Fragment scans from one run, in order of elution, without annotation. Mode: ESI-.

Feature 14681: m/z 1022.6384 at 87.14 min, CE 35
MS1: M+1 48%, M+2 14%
339.2251  0.04
452.4136  0.07
680.5378  0.03
694.6226  0.20
762.5955  0.03
795.5562  0.04
796.6016  0.04
986.5049  0.16
1003.8323  0.09
1004.5808  1.00

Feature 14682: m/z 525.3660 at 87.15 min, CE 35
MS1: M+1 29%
201.1461  0.07
226.2451  0.12
271.2306  0.08
283.2497  1.00
284.3140  0.07
315.2695  0.16
322.3151  0.09
340.3394  0.17
350.3013  0.07
481.4724  0.10

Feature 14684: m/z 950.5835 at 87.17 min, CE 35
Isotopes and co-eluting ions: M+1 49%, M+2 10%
339.2805  0.06
452.4473  0.06
608.5550  0.19
665.5708  0.03
775.5284  0.02
776.5322  0.04
794.6212  0.03
914.5359  0.16
932.5715  1.00

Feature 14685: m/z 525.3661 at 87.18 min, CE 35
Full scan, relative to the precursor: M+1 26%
201.1482  0.08
226.2305  0.09
258.1835  0.06
271.3268  0.09
283.2385  1.00
284.3282  0.06
315.2719  0.17
322.3777  0.12
340.3546  0.17
341.3734  0.06

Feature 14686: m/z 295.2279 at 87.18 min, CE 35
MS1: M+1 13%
112.9508  0.05
169.0865  0.03
171.1215  0.06
179.0414  0.30
181.0864  0.09
195.1474  0.55
251.2855  0.14
277.3454  1.00

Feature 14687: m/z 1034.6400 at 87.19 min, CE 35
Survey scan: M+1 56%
339.2956  0.04
452.5109  0.04
665.6747  0.02
692.5391  0.20
776.6290  0.03
794.4180  0.05
998.5972  0.14
1016.5374  1.00

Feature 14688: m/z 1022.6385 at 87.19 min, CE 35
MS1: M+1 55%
339.2661  0.05
452.3757  0.07
651.4337  0.02
694.6282  0.11
780.5468  0.04
795.6189  0.03
986.1199  0.03
986.7563  0.13
1003.7224  0.08
1004.6411  1.00

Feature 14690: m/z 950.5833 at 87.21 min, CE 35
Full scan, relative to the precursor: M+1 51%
339.2915  0.06
452.4105  0.04
608.4705  0.19
665.5455  0.03
775.7760  0.02
776.6057  0.03
794.5493  0.04
914.5501  0.12
932.5049  1.00

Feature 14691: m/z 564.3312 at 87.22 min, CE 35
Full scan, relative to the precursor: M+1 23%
279.3004  0.02
504.3393  1.00

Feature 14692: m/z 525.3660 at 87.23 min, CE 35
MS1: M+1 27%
201.0104  0.06
226.2604  0.10
258.2808  0.06
271.1782  0.08
283.2446  1.00
284.2501  0.06
315.2222  0.16
322.2452  0.08
340.3024  0.19
481.5895  0.07

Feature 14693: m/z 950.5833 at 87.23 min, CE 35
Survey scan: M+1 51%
339.2928  0.06
452.3488  0.05
608.4571  0.21
609.5502  0.07
776.5029  0.04
794.4946  0.03
914.5201  0.12
915.5491  0.08
932.5677  1.00
933.5701  0.56

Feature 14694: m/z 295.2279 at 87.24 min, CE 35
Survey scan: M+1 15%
113.1069  0.04
169.0890  0.03
171.1388  0.10
179.1665  0.23
181.1365  0.05
195.1552  0.45
251.2119  0.12
277.2546  1.00

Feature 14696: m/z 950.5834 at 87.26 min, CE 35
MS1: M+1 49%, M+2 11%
339.3483  0.06
452.3547  0.07
608.4941  0.20
665.4913  0.03
706.4375  0.02
775.5474  0.02
776.6220  0.03
794.5485  0.04
914.6384  0.16
932.5367  1.00

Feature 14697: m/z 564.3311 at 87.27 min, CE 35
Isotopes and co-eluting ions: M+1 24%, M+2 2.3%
279.3122  0.02
504.3376  1.00

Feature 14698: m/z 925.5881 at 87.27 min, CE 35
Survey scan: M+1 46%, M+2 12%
339.3076  0.03
696.5644  0.19
794.5273  0.42
889.6323  0.02
907.5521  1.00

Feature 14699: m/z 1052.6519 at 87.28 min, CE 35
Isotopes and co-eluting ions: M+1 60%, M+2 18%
452.4428  0.06
710.6067  0.04
794.6423  0.22
808.4734  0.03
812.5188  0.17
882.5121  0.04
1002.6265  0.18
1016.6555  0.18
1020.6637  0.44
1034.6681  1.00

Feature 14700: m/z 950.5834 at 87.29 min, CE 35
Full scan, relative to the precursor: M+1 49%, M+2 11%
339.2899  0.08
452.4442  0.05
608.4780  0.23
609.4735  0.12
776.6160  0.03
777.6247  0.03
914.5865  0.14
915.5861  0.14
932.5546  0.98
933.5256  1.00

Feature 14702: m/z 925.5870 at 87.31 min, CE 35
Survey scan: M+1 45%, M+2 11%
339.2262  0.03
452.4865  0.02
696.5864  0.19
794.5176  0.43
889.6791  0.03
907.5671  1.00

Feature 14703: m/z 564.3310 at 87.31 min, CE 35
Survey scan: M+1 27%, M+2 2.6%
279.2545  0.02
504.3128  1.00

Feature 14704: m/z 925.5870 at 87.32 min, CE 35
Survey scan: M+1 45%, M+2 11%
339.2940  0.03
696.6152  0.16
697.6837  0.06
794.5220  0.48
795.6056  0.15
889.6286  0.03
907.6317  1.00
908.5865  0.44

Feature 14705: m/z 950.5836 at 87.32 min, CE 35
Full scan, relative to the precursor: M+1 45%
339.2677  0.06
452.3549  0.08
608.4562  0.21
609.4379  0.12
665.6431  0.04
776.4603  0.04
914.5925  0.09
915.6407  0.10
932.5560  1.00
933.6235  0.87

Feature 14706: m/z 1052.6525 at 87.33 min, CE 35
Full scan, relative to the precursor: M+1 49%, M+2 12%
710.4493  0.04
776.5302  0.04
794.5182  0.19
808.5743  0.05
812.6029  0.16
882.4283  0.04
1002.6208  0.20
1016.6301  0.13
1020.6382  0.45
1034.6046  1.00

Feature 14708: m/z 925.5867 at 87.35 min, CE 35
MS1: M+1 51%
339.3518  0.04
452.4540  0.03
696.5527  0.17
794.4888  0.42
889.5668  0.03
907.5804  1.00

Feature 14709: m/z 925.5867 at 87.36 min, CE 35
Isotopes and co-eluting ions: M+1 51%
339.3062  0.04
696.5668  0.17
697.5822  0.06
794.4793  0.47
795.5175  0.18
889.5860  0.03
907.5780  1.00
908.6022  0.45

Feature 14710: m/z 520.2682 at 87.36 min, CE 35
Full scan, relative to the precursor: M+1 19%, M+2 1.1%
152.9725  0.03
415.3376  0.03
433.2945  1.00
501.3823  0.02

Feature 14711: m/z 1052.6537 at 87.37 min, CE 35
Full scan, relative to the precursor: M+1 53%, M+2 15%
470.2879  0.03
710.6381  0.04
776.4713  0.04
794.5797  0.17
808.3060  0.04
812.5557  0.15
1002.5660  0.27
1016.6726  0.10
1020.6096  0.69
1034.6636  1.00

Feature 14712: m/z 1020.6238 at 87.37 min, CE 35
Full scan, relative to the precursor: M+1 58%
339.3269  0.07
452.3774  0.08
678.4402  0.16
776.4632  0.06
780.5187  0.18
794.6011  0.15
798.5164  0.06
812.5244  0.07
984.6262  0.14
1002.6028  1.00

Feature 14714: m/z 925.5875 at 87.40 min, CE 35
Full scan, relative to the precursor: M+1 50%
339.3391  0.03
696.6036  0.18
697.5967  0.06
794.5272  0.47
795.5140  0.18
889.6462  0.02
907.6466  1.00
908.5855  0.43

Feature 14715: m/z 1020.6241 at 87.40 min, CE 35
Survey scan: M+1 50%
452.3573  0.07
678.5102  0.15
762.6645  0.04
776.5212  0.06
780.5444  0.20
794.5392  0.11
798.4983  0.12
984.5824  0.15
1002.0554  0.09
1002.6669  1.00

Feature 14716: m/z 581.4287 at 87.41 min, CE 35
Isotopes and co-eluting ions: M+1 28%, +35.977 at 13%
285.2422  1.00
299.2403  0.48
563.4642  0.25

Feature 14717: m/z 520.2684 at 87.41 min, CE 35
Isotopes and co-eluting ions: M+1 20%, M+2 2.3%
152.9174  0.05
433.2903  1.00

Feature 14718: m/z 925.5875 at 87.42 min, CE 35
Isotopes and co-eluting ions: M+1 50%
696.5716  0.04
697.5877  0.11
698.6635  0.09
794.6251  0.09
795.5784  0.36
796.5395  0.32
890.6390  0.02
891.6536  0.04
908.5695  0.71
909.5930  1.00

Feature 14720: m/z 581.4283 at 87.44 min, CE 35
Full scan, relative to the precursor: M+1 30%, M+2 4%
285.2462  1.00
299.2594  0.52
563.5177  0.31

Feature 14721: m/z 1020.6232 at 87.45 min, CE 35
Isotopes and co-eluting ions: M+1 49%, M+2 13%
452.2881  0.06
678.5098  0.12
762.3847  0.04
776.6321  0.04
780.4990  0.32
794.5345  0.05
798.4916  0.16
812.5569  0.04
984.5581  0.10
1002.6189  1.00

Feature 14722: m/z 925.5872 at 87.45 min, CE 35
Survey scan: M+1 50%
339.2908  0.03
696.6229  0.06
697.5394  0.14
698.5861  0.12
794.6361  0.09
795.5306  0.45
796.5822  0.33
891.6049  0.04
908.5790  1.00
909.6083  0.88

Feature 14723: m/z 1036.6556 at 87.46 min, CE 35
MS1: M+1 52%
339.1513  0.04
452.5082  0.16
616.2985  0.03
694.2053  0.03
715.9462  0.04
776.5560  0.06
812.2933  0.07
828.9977  0.03
1000.6218  0.09
1018.5256  1.00

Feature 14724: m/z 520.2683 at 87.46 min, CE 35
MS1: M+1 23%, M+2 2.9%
152.9763  0.03
433.2901  1.00
501.5014  0.03

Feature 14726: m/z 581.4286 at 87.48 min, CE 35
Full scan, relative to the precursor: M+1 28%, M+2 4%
285.2697  1.00
299.2803  0.47
563.4230  0.28

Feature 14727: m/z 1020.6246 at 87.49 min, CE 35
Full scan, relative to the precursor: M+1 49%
452.4659  0.08
678.5044  0.11
780.5443  0.45
781.6052  0.32
798.4886  0.22
799.4778  0.14
984.5726  0.10
985.5029  0.11
1002.6027  0.99
1003.5923  1.00

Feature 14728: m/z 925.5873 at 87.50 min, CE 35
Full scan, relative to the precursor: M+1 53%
339.2761  0.03
696.5180  0.04
697.6047  0.10
698.6183  0.12
794.5748  0.06
795.4826  0.30
796.5456  0.29
907.9500  0.06
908.6902  0.70
909.6333  1.00

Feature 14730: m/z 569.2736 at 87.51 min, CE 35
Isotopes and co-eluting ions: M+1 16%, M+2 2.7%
223.0303  0.03
241.0562  0.40
253.2730  1.00
315.1614  0.48
389.2155  0.46
453.5109  0.03
508.3806  0.07
533.0679  0.04
536.6738  0.03
538.4465  0.03

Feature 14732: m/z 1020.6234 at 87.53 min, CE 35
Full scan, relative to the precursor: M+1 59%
452.4797  0.08
678.5366  0.07
679.5743  0.08
780.5068  0.40
781.5740  0.39
798.5138  0.20
799.5790  0.17
985.6589  0.10
1002.6653  0.60
1003.6147  1.00

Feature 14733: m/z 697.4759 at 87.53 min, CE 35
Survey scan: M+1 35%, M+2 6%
222.2227  0.06
240.2425  0.11
340.3391  0.09
354.1454  0.05
453.3512  1.00
495.3738  0.63
513.4615  0.20
550.4949  0.08
661.4482  0.27
679.5712  0.46

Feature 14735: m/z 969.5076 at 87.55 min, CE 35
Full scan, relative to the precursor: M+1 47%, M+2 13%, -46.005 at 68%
453.4150  0.20
521.4198  0.13
641.4135  0.14
690.4056  0.13
785.1938  0.26
798.3377  0.22
822.4501  0.16
925.5768  0.13
947.2583  0.41
951.6955  1.00

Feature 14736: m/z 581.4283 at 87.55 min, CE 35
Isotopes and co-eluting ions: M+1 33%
285.2351  1.00
286.2682  0.15
295.3167  0.02
299.2908  0.42
300.2917  0.06
563.4638  0.27
564.4804  0.10

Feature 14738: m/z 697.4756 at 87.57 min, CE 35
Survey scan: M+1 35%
222.0976  0.06
240.1626  0.13
340.1893  0.07
354.3579  0.04
453.3981  1.00
495.4241  0.67
513.4410  0.25
550.6177  0.10
661.4986  0.19
679.4282  0.55

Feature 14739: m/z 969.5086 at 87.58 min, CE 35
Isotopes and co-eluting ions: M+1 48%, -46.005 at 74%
384.2629  0.29
483.8506  0.29
502.5366  0.40
522.4866  0.31
657.6694  0.25
683.5291  0.66
723.6052  0.27
785.5799  0.40
881.1352  0.49
951.8010  1.00

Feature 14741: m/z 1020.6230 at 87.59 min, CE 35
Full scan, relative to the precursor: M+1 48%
452.4150  0.06
678.5117  0.07
780.4821  0.51
781.5938  0.50
798.5446  0.22
799.5150  0.21
984.5493  0.07
985.5950  0.10
1002.6219  0.52
1003.6019  1.00

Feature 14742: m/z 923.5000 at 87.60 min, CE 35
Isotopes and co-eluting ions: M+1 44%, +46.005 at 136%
419.4675  0.08
507.4230  0.22
579.2693  0.13
597.5128  0.23
696.5475  0.10
715.4401  0.30
733.5601  0.08
777.6409  0.19
861.4204  0.33
905.5762  1.00

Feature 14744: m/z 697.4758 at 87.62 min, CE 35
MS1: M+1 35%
222.0634  0.04
240.2107  0.12
340.2070  0.07
451.4785  0.04
453.3672  1.00
495.3529  0.60
513.3502  0.26
550.5334  0.09
661.4672  0.19
679.4767  0.43

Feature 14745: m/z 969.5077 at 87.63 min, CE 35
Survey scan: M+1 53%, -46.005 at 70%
615.5473  0.35
640.2251  0.30
681.2102  0.41
683.6104  0.32
765.4776  0.31
832.3085  0.54
925.0119  0.40
928.7804  0.37
939.5770  0.31
951.2998  1.00

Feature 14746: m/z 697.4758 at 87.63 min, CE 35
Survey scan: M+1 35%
240.2159  0.11
453.3428  1.00
454.3984  0.24
495.3240  0.66
496.4412  0.14
513.3932  0.23
661.4776  0.18
662.5059  0.08
679.4608  0.46
680.5512  0.16

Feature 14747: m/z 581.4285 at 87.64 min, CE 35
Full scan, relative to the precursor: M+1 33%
285.2352  1.00
286.2361  0.16
299.2613  0.36
300.2557  0.05
563.4698  0.23
564.4901  0.09

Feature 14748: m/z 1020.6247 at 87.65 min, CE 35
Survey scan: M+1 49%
680.6848  0.11
780.5560  0.07
781.4993  0.19
782.5050  0.14
798.4410  0.04
799.5281  0.08
800.4875  0.08
986.8140  0.06
1003.5750  0.24
1004.6982  1.00

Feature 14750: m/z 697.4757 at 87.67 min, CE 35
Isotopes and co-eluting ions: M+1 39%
240.1377  0.11
453.3487  1.00
454.4189  0.29
495.3718  0.64
496.4321  0.16
513.3837  0.29
550.4993  0.10
661.4573  0.23
679.4308  0.46
680.5233  0.21

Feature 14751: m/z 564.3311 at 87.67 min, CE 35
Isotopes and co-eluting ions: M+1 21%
437.4545  0.02
504.3691  1.00

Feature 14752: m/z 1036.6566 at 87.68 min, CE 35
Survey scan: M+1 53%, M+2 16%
339.2576  0.05
452.3772  0.05
678.6838  0.03
694.5116  0.20
776.4456  0.04
794.5514  0.02
889.5114  0.03
1000.6794  0.16
1018.0170  0.16
1018.6415  1.00

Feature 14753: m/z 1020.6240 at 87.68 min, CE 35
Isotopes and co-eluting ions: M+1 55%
452.4102  0.05
680.5604  0.18
780.5790  0.05
781.4711  0.12
782.6782  0.13
799.5721  0.08
800.4659  0.05
986.6338  0.10
1003.7465  0.19
1004.6235  1.00

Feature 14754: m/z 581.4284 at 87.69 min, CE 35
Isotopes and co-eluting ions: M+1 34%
285.2388  1.00
286.2928  0.15
299.2558  0.35
300.2780  0.06
563.4978  0.22
564.4822  0.12

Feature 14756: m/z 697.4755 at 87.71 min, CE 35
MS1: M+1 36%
240.2243  0.12
340.2944  0.09
453.3547  1.00
454.3540  0.24
495.3535  0.73
496.3599  0.17
513.4073  0.24
661.4969  0.20
679.4651  0.49
680.5130  0.18

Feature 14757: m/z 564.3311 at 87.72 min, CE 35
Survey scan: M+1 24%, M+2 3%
504.3326  1.00

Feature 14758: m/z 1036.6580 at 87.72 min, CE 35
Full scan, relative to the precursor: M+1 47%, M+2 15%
339.3244  0.03
452.4039  0.07
694.5474  0.19
776.6403  0.03
794.6138  0.03
861.5725  0.02
889.5770  0.04
1000.5729  0.12
1017.8424  0.08
1018.6073  1.00

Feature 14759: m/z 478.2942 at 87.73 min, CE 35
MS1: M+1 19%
196.0510  1.00
214.1184  0.74
242.1991  0.08
279.3429  0.08
393.0884  0.11
403.2551  0.08
417.4415  0.14
434.2583  0.13
459.4149  0.07
461.7362  0.22

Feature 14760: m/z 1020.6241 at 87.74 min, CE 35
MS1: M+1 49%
452.4569  0.06
679.3698  0.04
680.6006  0.15
780.6280  0.08
781.5444  0.18
782.5638  0.10
799.6271  0.09
986.6477  0.10
1003.7120  0.44
1004.6565  1.00

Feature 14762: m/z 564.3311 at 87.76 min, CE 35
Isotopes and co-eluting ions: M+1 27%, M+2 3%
504.3372  1.00

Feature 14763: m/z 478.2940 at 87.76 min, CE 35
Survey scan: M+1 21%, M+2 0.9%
281.2657  1.00

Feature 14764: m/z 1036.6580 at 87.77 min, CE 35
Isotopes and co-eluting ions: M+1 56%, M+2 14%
339.3580  0.07
452.4392  0.06
694.5414  0.23
695.5403  0.09
776.4826  0.03
889.5087  0.03
1000.5177  0.10
1001.6228  0.16
1018.6021  1.00
1019.6091  0.96

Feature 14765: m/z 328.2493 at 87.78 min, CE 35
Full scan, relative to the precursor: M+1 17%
240.2652  0.11
266.3220  0.06
284.2134  1.00
309.3040  0.04

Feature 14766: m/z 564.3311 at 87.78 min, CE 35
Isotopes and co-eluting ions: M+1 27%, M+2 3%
504.3972  1.00
505.3360  0.29

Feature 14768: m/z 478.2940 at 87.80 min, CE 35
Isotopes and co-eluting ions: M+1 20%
281.2711  1.00

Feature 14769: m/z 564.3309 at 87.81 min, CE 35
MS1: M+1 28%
504.3925  1.00
505.3493  0.23

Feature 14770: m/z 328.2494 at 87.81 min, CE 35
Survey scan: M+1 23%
240.3311  0.12
266.3572  0.05
284.2259  1.00
309.3101  0.04
310.2647  0.02

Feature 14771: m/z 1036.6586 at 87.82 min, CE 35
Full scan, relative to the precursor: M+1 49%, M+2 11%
452.3481  0.05
694.4889  0.17
695.5262  0.11
776.6059  0.03
777.4183  0.04
890.6486  0.05
1000.5923  0.12
1001.7261  0.12
1018.5935  1.00
1019.6106  0.88

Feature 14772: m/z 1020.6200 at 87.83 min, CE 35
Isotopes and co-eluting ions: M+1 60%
452.4448  0.05
470.2739  0.03
678.5286  0.07
692.4182  0.03
762.5822  0.06
780.5645  0.64
794.6409  0.10
798.5269  0.27
984.5659  0.06
1002.6731  1.00

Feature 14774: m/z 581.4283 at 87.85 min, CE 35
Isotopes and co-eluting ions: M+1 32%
285.2397  1.00
299.3417  0.44
563.4832  0.31

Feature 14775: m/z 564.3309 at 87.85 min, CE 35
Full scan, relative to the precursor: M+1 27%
504.3923  1.00
505.4207  0.09

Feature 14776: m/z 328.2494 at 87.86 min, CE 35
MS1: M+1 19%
240.2595  0.11
266.2056  0.06
284.2151  1.00
309.3335  0.04

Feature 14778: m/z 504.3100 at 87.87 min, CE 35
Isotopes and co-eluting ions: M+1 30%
279.2294  1.00

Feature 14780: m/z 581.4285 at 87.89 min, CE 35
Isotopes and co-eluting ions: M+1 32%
285.2463  1.00
299.3241  0.39
563.4843  0.34

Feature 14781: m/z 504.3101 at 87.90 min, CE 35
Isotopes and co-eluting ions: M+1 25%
223.9925  0.03
279.2519  1.00

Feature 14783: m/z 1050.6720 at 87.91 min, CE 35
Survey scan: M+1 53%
339.3264  0.04
452.4669  0.06
708.5468  0.22
776.4808  0.02
794.5215  0.02
806.5331  0.02
875.5823  0.05
1014.7208  0.16
1032.5995  1.00

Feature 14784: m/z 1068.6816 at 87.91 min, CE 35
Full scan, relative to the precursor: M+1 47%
452.4530  0.04
710.5339  0.09
726.3326  0.03
808.5164  0.04
834.4066  0.02
852.5386  0.03
1014.7206  0.02
1032.7444  0.12
1050.0554  0.25
1050.6750  1.00

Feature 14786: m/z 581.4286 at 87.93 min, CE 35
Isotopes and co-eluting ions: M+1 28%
271.3188  0.03
285.2341  1.00
299.3463  0.38
504.4692  0.03
563.4860  0.33

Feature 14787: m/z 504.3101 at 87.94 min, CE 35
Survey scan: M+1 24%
224.1056  0.02
279.2758  1.00

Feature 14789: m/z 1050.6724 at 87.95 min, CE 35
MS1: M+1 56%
339.2834  0.04
452.3195  0.03
708.5738  0.21
776.4107  0.03
794.5555  0.04
875.6392  0.04
1014.7000  0.13
1032.6193  1.00

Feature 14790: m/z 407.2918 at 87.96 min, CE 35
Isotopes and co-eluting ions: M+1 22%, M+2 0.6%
126.9508  0.20
144.9935  0.17
363.3976  0.15
389.3312  1.00
390.4167  0.04

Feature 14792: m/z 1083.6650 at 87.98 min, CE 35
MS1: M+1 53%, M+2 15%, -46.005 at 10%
478.6908  0.32
512.6511  0.47
766.6536  0.14
778.4832  0.17
814.5901  0.19
823.4764  0.38
872.4979  0.22
918.5370  1.00
963.7426  0.31
1065.5415  0.98

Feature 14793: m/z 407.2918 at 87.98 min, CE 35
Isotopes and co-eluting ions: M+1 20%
126.9488  0.27
127.9939  0.03
145.0653  0.17
345.3684  0.30
363.3282  0.16
389.3383  1.00
390.4198  0.04

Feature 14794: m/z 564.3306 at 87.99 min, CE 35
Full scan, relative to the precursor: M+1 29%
504.3516  0.09
505.4200  0.25
506.3644  1.00

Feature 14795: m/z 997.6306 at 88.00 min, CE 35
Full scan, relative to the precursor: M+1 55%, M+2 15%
281.2890  0.09
477.7639  0.08
478.4474  1.00
934.5237  0.06
935.5726  0.02
952.5171  0.05
953.4766  0.03
960.4968  0.03
978.5872  0.15
979.5433  0.08

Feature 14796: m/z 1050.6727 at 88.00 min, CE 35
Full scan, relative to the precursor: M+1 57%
339.2748  0.03
452.3878  0.04
708.6127  0.15
776.5840  0.03
1006.6864  0.02
1014.5759  0.13
1032.6105  1.00

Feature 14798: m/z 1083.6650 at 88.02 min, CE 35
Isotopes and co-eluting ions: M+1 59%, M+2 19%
383.4386  0.24
543.3795  0.22
679.1867  0.33
759.4735  0.57
847.1047  0.29
863.7706  0.27
925.2743  0.27
1019.8630  0.30
1039.6776  0.39
1064.5935  1.00

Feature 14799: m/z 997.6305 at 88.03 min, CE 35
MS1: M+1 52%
478.3123  1.00
934.7458  0.06
952.5557  0.05
978.6520  0.11

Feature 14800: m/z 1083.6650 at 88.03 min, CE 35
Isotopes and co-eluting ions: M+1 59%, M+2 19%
509.1455  0.39
774.4104  0.49
788.3743  0.36
816.6139  0.61
965.9427  0.52
1006.8826  0.35
1040.5437  0.61
1052.5334  1.00
1066.1112  0.33
1066.7976  0.87

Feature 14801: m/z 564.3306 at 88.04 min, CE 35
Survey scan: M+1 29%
504.4604  0.13
505.4231  0.27
506.3642  1.00

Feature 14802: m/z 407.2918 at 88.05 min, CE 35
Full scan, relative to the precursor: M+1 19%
126.9605  0.27
127.9745  0.03
145.0630  0.20
345.4218  0.28
363.3410  0.15
389.2970  1.00
390.2599  0.02

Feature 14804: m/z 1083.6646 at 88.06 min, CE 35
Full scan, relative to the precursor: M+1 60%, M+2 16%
503.9383  0.22
564.4386  0.23
569.6115  0.41
711.0215  0.24
752.5677  0.18
897.7819  0.68
950.0131  0.14
1053.0411  0.12
1064.5363  1.00
1065.6415  0.46

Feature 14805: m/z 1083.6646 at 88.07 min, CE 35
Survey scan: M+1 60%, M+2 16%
430.7094  0.25
565.4611  0.22
868.1284  0.39
968.1144  0.41
1007.8130  0.34
1024.3628  0.21
1046.3608  0.34
1048.3740  0.58
1052.6095  0.45
1066.5962  1.00

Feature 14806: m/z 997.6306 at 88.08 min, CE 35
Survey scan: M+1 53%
281.2763  0.09
478.4373  1.00
934.6621  0.04
952.6649  0.03
978.6057  0.10
979.7001  0.02

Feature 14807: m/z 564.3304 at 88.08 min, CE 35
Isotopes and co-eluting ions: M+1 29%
504.5618  0.14
505.5203  0.29
506.4496  1.00

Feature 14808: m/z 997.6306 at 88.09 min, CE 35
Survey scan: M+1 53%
281.3394  0.10
478.3589  1.00

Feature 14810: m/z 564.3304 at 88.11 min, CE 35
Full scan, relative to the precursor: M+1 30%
504.3569  1.00

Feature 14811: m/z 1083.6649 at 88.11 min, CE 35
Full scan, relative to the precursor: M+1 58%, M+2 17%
811.6417  0.58
866.6156  0.30
867.8215  0.35
868.8126  0.17
930.9395  0.23
1021.0828  0.65
1048.7462  0.29
1052.6826  0.17
1065.8469  0.34
1066.5540  1.00

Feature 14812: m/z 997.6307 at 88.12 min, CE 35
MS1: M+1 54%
281.2893  0.10
478.3231  1.00
479.3540  0.02

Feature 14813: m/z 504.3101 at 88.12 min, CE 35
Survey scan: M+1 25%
224.0897  0.03
279.2906  1.00
280.2625  0.41

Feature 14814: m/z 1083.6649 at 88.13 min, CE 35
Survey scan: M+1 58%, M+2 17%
564.9309  0.24
672.9208  0.29
792.6371  0.29
813.8534  0.20
825.2753  0.55
868.9890  0.26
1021.7441  0.20
1053.8154  0.37
1066.7742  0.96
1067.6937  1.00

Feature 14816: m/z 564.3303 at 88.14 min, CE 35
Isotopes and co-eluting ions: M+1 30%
504.3576  1.00

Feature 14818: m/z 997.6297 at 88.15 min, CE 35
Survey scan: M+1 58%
281.3813  0.08
478.3558  1.00

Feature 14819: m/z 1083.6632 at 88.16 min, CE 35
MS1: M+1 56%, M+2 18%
691.6245  0.25
743.0347  0.23
847.4569  0.31
864.7097  0.63
907.6793  0.39
949.1508  0.52
1041.5658  1.00
1043.4678  0.26
1066.7278  0.77
1067.7467  0.27

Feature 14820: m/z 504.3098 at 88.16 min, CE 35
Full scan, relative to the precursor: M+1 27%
224.1845  0.03
242.1806  0.02
279.2857  1.00
280.2691  0.25

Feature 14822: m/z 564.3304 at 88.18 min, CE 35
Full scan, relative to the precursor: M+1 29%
504.3624  1.00

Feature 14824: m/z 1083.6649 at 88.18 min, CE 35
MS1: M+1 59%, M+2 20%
683.1057  0.39
784.6208  0.23
813.4252  0.26
823.6653  0.17
824.5002  0.45
847.5063  0.14
1021.6379  0.49
1041.8695  0.22
1055.4061  0.15
1067.6787  1.00

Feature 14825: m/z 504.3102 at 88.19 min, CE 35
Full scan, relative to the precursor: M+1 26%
224.1345  0.03
279.3012  1.00
280.2798  0.19

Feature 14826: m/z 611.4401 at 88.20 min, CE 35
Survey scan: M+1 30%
299.3476  0.31
441.3853  1.00
495.4809  0.14
506.4291  0.09
513.5143  0.16
551.6252  0.24
566.3236  0.15
567.4858  0.41
591.2162  0.12
593.6136  0.08

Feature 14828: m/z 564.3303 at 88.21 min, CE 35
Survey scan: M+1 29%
504.3815  1.00
505.2949  0.04

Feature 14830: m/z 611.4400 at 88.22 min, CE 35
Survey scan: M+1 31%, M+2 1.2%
234.9373  0.07
299.1974  0.37
423.5078  0.12
441.2628  1.00
479.3477  0.08
495.5623  0.09
551.2159  0.11
567.4014  0.84
578.4339  0.08
593.3547  0.24

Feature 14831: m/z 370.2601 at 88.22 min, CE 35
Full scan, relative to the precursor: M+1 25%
127.9954  0.46
241.2174  0.94
326.3342  0.33
352.2448  1.00

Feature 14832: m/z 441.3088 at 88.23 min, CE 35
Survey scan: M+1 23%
299.2496  1.00
423.3745  0.12

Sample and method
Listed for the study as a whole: food metagenome, blank sample
Acquired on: LTQ-FT (Thermo Fisher Scientific)
This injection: food: Natto; organism: food metagenome
Data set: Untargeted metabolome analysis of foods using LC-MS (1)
